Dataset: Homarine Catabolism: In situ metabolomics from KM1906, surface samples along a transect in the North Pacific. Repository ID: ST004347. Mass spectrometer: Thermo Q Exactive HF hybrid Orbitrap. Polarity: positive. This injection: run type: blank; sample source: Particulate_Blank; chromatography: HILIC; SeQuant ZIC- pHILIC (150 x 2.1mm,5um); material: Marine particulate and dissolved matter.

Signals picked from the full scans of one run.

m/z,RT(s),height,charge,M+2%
154.086,138,5.1e4,-,-
122.007,138,5.0e4,-,-
165.071,138,4.3e4,-,-
139.075,138,3.5e4,-,-
119.090,139,5.1e4,-,-
329.280,139,5.1e4,-,-
247.173,139,4.8e4,-,-
191.111,139,4.4e4,-,-
60.058,139,3.6e4,-,-
166.094,139,3.4e4,-,-
77.039,139,3.3e4,-,-
175.119,139,3.1e4,-,-
244.118,139,3.1e4,-,-
227.313,139,3.0e4,-,-
166.050,139,2.9e4,-,-
257.153,139,2.4e4,-,-
227.201,139,2.4e4,-,-
94.546,139,7.0e4,-,-
166.046,139,5.0e4,-,-
242.108,139,4.5e4,-,-
180.045,139,3.8e4,-,-
182.033,139,2.7e4,-,-
100.040,139,2.6e4,-,-
84.045,139,2.5e4,-,-
425.267,139,2.4e4,-,-
111.040,140,5.3e4,-,-
275.091,140,3.8e4,-,-
183.115,140,3.8e4,-,-
229.073,140,3.0e4,-,-
133.134,140,2.5e4,-,-
143.049,141,6.4e4,-,-
114.559,141,5.7e4,-,-
60.058,141,4.3e4,-,-
148.112,141,2.5e4,-,-
236.916,142,2.9e4,-,-
145.979,142,2.8e4,-,-
94.546,143,7.7e4,-,-
100.025,143,6.6e4,-,-
201.132,143,6.5e4,-,-
261.243,143,2.3e4,-,-
182.165,144,6.0e4,-,-
442.869,144,4.5e4,-,-
370.963,144,4.3e4,-,-
286.118,144,4.2e4,-,-
438.380,144,2.4e4,-,-
384.978,145,7.7e4,-,-
151.012,145,7.2e4,-,-
341.919,145,3.3e4,-,-
158.986,145,3.0e4,-,-
160.097,145,2.8e4,-,-
123.965,145,2.4e4,-,-
103.956,146,9.2e4,-,-
400.992,146,9.1e4,-,-
397.974,146,4.7e4,-,-
243.055,146,3.1e4,-,-
95.050,147,5.9e4,-,-
162.009,147,4.5e4,-,-
444.867,147,4.2e4,-,-
198.128,147,3.8e4,-,-
312.910,147,3.1e4,-,-
324.846,147,3.1e4,-,-
432.388,147,2.5e4,-,-
171.138,148,3.8e4,-,-
386.977,148,3.7e4,-,-
103.051,148,3.7e4,-,-
339.921,149,6.3e4,-,-
82.538,149,5.4e4,-,-
105.954,149,4.2e4,-,-
164.007,149,2.9e4,-,-
166.098,150,8.5e4,-,-
413.988,150,5.1e4,-,-
115.964,150,2.8e4,-,-
219.048,150,2.5e4,-,-
71.050,150,2.4e4,-,-
193.134,150,2.4e4,-,-
359.966,150,6.5e4,-,-
101.071,150,3.3e4,-,-
403.026,150,2.8e4,-,-
260.151,150,2.7e4,-,-
121.966,151,6.8e4,-,-
97.017,151,2.7e4,-,-
108.058,153,2.3e4,-,-
64.017,154,3.1e4,-,-
138.066,154,2.4e4,-,-
148.112,154,2.4e4,-,-
130.967,155,3.1e4,-,-
314.147,156,2.5e4,-,-
334.311,156,2.5e4,-,-
123.056,157,8.0e4,-,-
211.097,157,2.4e4,-,-
199.144,158,4.0e4,-,-
191.164,158,2.5e4,-,-
186.185,159,2.4e4,-,-
154.123,159,2.4e4,-,-
133.064,159,2.3e4,-,-
95.050,160,4.8e4,-,-
88.051,160,2.5e4,-,-
89.035,163,2.5e4,-,-
141.113,164,9.4e4,-,-
115.069,164,3.1e4,-,-
